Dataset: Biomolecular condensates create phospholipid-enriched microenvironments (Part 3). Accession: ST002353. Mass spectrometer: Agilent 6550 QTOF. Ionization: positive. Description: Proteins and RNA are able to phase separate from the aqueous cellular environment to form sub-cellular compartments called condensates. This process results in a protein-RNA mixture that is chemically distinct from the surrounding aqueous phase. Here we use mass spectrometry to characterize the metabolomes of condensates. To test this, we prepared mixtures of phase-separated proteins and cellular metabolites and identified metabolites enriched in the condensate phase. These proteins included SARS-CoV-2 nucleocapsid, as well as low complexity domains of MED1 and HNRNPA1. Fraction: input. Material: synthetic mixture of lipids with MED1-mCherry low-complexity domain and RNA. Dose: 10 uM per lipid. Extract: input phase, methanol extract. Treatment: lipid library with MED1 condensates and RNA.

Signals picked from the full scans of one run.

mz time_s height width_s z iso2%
291.262 1015 7.3e3 10 - -
328.112 1016 1.6e4 45 - -
309.041 1016 9.7e3 51 - -
269.247 1016 6.5e3 42 - -
379.183 1020 1.0e4 26 - -
412.281 1021 1.3e4 43 - -
673.116 1022 1.9e4 164 1 -
473.265 1023 9.1e3 160 - -
342.227 1023 5.4e3 77 - -
355.294 1023 4.3e3 53 - -
368.255 1025 3.5e4 80 - -
359.184 1026 3.9e3 23 - -
665.150 1027 5.1e3 132 - -
169.086 1027 4.5e3 42 - -
427.281 1028 8.2e3 57 - -
309.169 1028 5.9e3 46 - -
371.252 1029 2.1e4 63 - -
119.085 1029 9.1e3 46 - -
335.181 1029 8.6e3 35 - -
339.227 1029 4.2e3 13 - -
163.040 1029 3.4e3 27 - -
462.362 1029 2.8e3 22 - -
118.122 1030 4.1e3 13 - -
413.271 1031 5.4e3 48 - -
313.984 1031 3.3e3 28 - -
208.170 1031 3.3e3 34 - -
303.269 1031 2.7e3 48 - -
421.333 1031 2.6e3 87 - -
368.096 1032 6.1e3 46 - -
235.132 1032 5.8e3 38 - -
696.101 1032 4.2e3 124 - -
357.273 1032 4.0e3 12 - -
331.221 1032 2.5e3 18 - -
427.352 1032 2.3e3 13 - -
275.167 1033 3.4e3 27 - -
275.256 1033 2.9e3 8 - -
386.258 1033 2.8e3 6 - -
345.200 1033 2.8e3 27 - -
400.254 1033 2.5e3 18 - -
428.284 1033 2.4e3 19 - -
